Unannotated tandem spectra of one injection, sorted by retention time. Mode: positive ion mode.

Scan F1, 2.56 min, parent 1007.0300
678.971|0.061
761.030|0.040
842.429|0.192
843.058|1.000
924.984|0.249

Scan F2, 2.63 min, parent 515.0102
104.993|0.319
186.996|1.000
269.000|0.483

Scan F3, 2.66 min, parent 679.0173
104.993|0.102
186.996|0.453
269.000|1.000

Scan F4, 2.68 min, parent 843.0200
515.023|0.147
596.997|0.041
678.104|0.088
679.062|1.000
761.002|0.393

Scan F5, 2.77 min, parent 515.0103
104.993|0.310
186.996|1.000
269.000|0.479

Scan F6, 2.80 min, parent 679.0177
104.993|0.101
186.996|0.474
269.000|1.000

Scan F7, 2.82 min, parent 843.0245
515.026|0.130
597.065|0.037
678.943|1.000
760.303|0.046
761.027|0.335

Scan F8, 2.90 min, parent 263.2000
104.993|0.030
130.087|0.345
156.139|0.083
174.150|1.000
263.198|0.562

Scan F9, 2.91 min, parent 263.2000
130.124|0.513
174.162|1.000
245.258|0.026

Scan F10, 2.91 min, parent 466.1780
127.041|0.021
128.954|0.134
179.043|0.021
183.961|0.021
184.170|0.048
204.181|0.029
235.859|0.022
258.026|0.024
262.968|0.021
287.798|0.024
302.220|0.039
337.025|0.208
363.151|0.028
393.088|1.000
447.229|0.034
449.149|0.084

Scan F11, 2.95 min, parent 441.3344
102.077|0.182
140.124|0.179
184.169|0.576
258.154|0.073
301.172|0.102
302.172|0.130
311.212|0.021
341.247|1.000
380.334|0.035
381.242|0.024
423.279|0.038

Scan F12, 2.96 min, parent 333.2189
205.168|0.045
235.148|0.138
245.151|0.039
247.264|0.042
250.934|0.238
257.316|0.042
261.062|0.040
273.224|0.199
275.223|0.077
287.290|0.113
290.295|0.052
291.146|0.079
297.132|0.165
301.185|0.187
305.216|0.129
315.229|1.000
316.280|0.245

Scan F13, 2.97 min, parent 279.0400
134.118|0.026
146.064|1.000
149.024|0.022
156.139|0.020
174.150|0.265
279.041|0.608

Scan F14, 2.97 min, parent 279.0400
146.062|1.000
174.134|0.203
205.108|0.064
261.114|0.043

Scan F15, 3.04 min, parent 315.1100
85.048|0.082
123.090|0.034
133.104|0.047
139.158|0.030
153.193|0.042
165.135|0.033
171.116|0.062
177.207|0.036
183.218|0.036
187.128|0.150
209.128|0.053
213.138|0.044
216.130|0.166
217.119|0.242
227.223|0.083
229.225|0.037
233.078|0.106
237.152|0.043
241.246|0.034
243.175|0.045
245.210|0.087
251.234|0.033
253.207|0.050
255.147|0.536
256.212|0.132
257.210|0.080
269.252|0.233
271.216|0.051
272.216|0.030
273.121|0.127
279.143|0.118
283.248|0.188
287.268|0.123
296.366|0.062
297.180|1.000
298.183|0.081

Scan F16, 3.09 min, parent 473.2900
102.092|0.308
107.086|0.008
123.117|0.053
125.097|0.067
128.108|0.017
141.092|0.009
162.077|0.017
184.171|0.044
202.109|0.024
286.166|0.010
302.198|0.035
326.198|0.032
333.168|0.105
373.199|0.367
409.178|0.013
417.225|0.017
426.287|0.061
473.288|1.000

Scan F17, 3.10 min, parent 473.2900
102.086|0.105
125.061|0.030
184.126|0.086
302.185|0.137
333.136|0.166
373.191|1.000
417.218|0.056
426.238|0.236
455.235|0.031

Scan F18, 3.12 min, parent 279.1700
146.064|1.000
149.024|0.022
156.139|0.064
174.150|0.839

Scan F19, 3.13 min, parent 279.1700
146.065|1.000
174.135|0.324
205.057|0.039
261.181|0.030

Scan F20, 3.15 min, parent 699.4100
159.096|0.040
166.121|0.047
202.073|0.220
216.057|0.537
284.127|0.974
298.182|0.869
367.295|0.041
385.336|0.026
402.198|0.266
416.225|0.192
459.378|0.039
485.306|0.794
499.318|1.000
511.365|0.027
524.319|0.036
525.427|0.036
567.373|0.365
569.223|0.024
581.402|0.425
599.397|0.959
617.059|0.021
618.157|0.020
639.258|0.038
641.296|0.026
681.422|0.050

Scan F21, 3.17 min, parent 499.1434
189.032|0.219
198.993|0.178
213.009|0.053
245.095|0.316
387.018|0.297
443.081|1.000
499.143|0.089

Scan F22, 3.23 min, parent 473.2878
125.093|0.023
184.229|0.045
302.184|0.098
333.138|0.174
373.145|1.000
413.125|0.041
415.300|0.021
417.185|0.087
426.269|0.169
455.225|0.064
456.321|0.027
467.470|0.042

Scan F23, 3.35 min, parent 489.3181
123.167|0.072
159.104|0.030
184.178|0.111
185.229|0.046
216.080|0.799
217.102|0.244
234.121|0.040
255.188|0.030
274.131|1.000
275.128|0.283
298.213|0.079
302.147|0.163
303.241|0.046
349.261|0.088
356.252|0.067
357.247|0.038
358.984|0.032
389.249|0.722
390.285|0.049
413.322|0.053
429.239|0.060
431.174|0.037
433.302|0.062
441.761|0.059
442.454|0.201
443.504|0.038
445.241|0.049
453.423|0.035
457.297|0.033
470.410|0.051
471.379|0.661
472.350|0.730
480.001|0.030
480.820|0.030
482.879|0.050
483.730|0.032

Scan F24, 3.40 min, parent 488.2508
102.126|0.021
123.155|0.064
159.017|0.029
176.099|0.026
184.157|0.293
185.184|0.274
186.190|0.127
216.131|0.811
234.145|0.031
255.198|0.023
274.151|1.000
298.216|0.076
300.256|0.022
302.228|0.049
303.217|0.076
304.299|0.092
356.212|0.062
359.244|0.022
386.293|0.055
387.293|0.120
388.236|0.023
431.089|0.023
432.159|0.030
440.128|0.075
453.316|0.029
469.341|0.028
470.416|0.085
471.344|0.985
472.095|0.021
482.215|0.286

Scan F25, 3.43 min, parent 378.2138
97.065|0.235
99.045|0.340
113.061|0.165
131.951|0.135
132.097|0.591
146.112|0.820
173.006|0.149
177.941|0.125
206.156|1.000
224.106|0.135
237.728|0.211
238.184|0.263
242.111|0.138
283.880|0.130
346.350|0.466
351.854|0.129
357.394|0.133
360.240|0.265

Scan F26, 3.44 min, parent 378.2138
99.109|0.093
101.087|0.049
111.063|0.031
113.092|0.035
115.069|0.039
123.122|0.069
131.099|0.034
140.171|0.028
141.149|0.052
146.145|0.026
151.072|0.027
157.099|0.028
170.185|0.035
171.175|0.028
193.053|0.036
248.238|0.063
274.076|0.027
290.301|0.054
293.142|0.029
301.246|0.039
304.140|0.031
317.151|0.031
318.253|0.080
320.252|0.050
321.045|0.026
332.388|0.087
333.217|0.054
334.244|0.062
335.308|0.030
336.173|0.027
342.285|0.046
343.108|0.046
346.349|1.000
350.154|0.028
360.106|0.444
361.273|0.327

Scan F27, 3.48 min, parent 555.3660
166.166|0.041
216.131|0.161
298.224|0.792
341.275|0.199
416.255|0.026
423.386|1.000

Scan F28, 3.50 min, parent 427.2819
123.079|0.061
140.128|0.137
185.201|0.026
258.183|0.456
295.195|0.021
297.008|0.023
315.160|0.426
325.119|0.024
339.251|0.024
367.182|0.043
380.247|1.000
380.883|0.046
382.285|0.020
395.404|0.020
409.199|0.137
410.243|0.041

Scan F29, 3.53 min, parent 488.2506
123.123|0.053
159.097|0.026
184.213|0.051
185.218|0.044
216.125|0.850
234.184|0.028
274.152|1.000
298.175|0.074
356.325|0.054
440.153|0.031
471.372|0.198
482.142|0.137

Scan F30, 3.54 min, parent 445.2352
253.183|0.027
255.138|0.043
271.141|0.162
313.219|0.023
325.071|0.020
329.136|0.030
357.110|0.023
363.133|0.029
383.289|0.025
385.181|0.062
387.260|0.032
388.982|0.038
399.341|0.053
401.279|0.031
409.213|0.051
427.276|0.506
428.315|1.000
429.028|0.174

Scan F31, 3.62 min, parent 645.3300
123.117|0.239
125.097|0.077
202.108|0.071
216.124|0.025
217.071|0.021
234.098|0.053
274.130|1.000
300.146|0.049
326.198|0.077
333.167|0.055
356.208|0.034
373.199|0.911
399.215|0.048
431.205|0.023
598.326|0.037
645.326|0.602

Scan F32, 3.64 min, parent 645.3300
217.121|0.021
274.103|0.744
274.762|0.033
326.263|0.025
333.203|0.042
356.245|0.069
373.174|1.000
399.218|0.027
431.266|0.042
455.333|0.064
474.220|0.030
585.172|0.021
598.334|0.099
627.343|0.042

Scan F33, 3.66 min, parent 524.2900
444.368|1.000
445.165|0.031
450.236|0.027
452.769|0.044
464.329|0.033
465.307|0.044
466.284|0.043
471.459|0.023
480.263|0.024
506.756|0.283
507.462|0.066
515.838|0.516
516.443|0.085
518.432|0.027
520.326|0.043
524.297|0.409

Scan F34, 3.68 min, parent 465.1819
331.138|0.036
377.092|0.026
387.206|0.641
408.231|0.078
409.163|0.573
433.203|1.000
447.299|0.022

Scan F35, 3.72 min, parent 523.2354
190.069|0.101
293.150|0.068
295.258|0.051
311.095|0.067
337.297|0.053
351.240|0.053
361.280|0.055
365.150|0.045
373.148|0.054
377.265|0.055
391.293|0.068
393.267|0.064
409.143|0.045
421.241|0.057
423.469|0.047
433.202|0.051
435.285|0.087
441.073|0.046
447.146|0.057
449.257|0.087
451.353|0.044
463.119|0.533
464.199|0.050
465.247|1.000
467.214|0.054
477.353|0.056
479.056|0.118
487.149|0.053
491.449|0.069
495.265|0.061
504.556|0.083
505.284|0.536
506.186|0.660
514.262|0.056
514.941|0.067
517.457|0.055

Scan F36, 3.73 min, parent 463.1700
275.009|0.145
351.041|0.208
407.104|1.000
463.169|0.419

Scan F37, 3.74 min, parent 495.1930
127.016|0.100
147.118|0.021
165.032|0.032
175.016|0.028
179.048|0.111
181.027|0.334
195.043|0.284
209.058|0.073
227.048|0.069
231.079|0.021
239.048|0.024
245.095|0.023
257.059|0.038
283.111|0.184
313.122|0.553
339.173|0.024
369.185|0.904
383.068|0.069
439.130|1.000
495.192|0.658

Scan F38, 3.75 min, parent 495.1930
369.191|0.142
439.119|1.000
495.198|0.482

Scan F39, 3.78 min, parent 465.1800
331.196|0.041
377.141|0.026
387.230|0.632
408.241|0.087
409.147|0.444
433.213|1.000

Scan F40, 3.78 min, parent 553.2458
152.919|0.042
157.896|0.047
169.991|0.054
185.885|0.047
195.100|0.084
197.051|0.049
223.094|0.057
228.740|0.051
249.110|0.052
267.120|0.068
295.151|0.047
307.041|0.051
309.166|0.094
313.123|0.079
369.184|0.226
419.151|0.117
439.130|0.367
465.241|0.062
467.193|0.057
472.185|0.040
495.191|1.000

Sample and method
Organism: Homo sapiens
Mass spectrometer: LTQ Velos ETD
Clinical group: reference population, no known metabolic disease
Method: LC-MS/MS lipidomics, positive mode
Material: cerebrospinal fluid
Title: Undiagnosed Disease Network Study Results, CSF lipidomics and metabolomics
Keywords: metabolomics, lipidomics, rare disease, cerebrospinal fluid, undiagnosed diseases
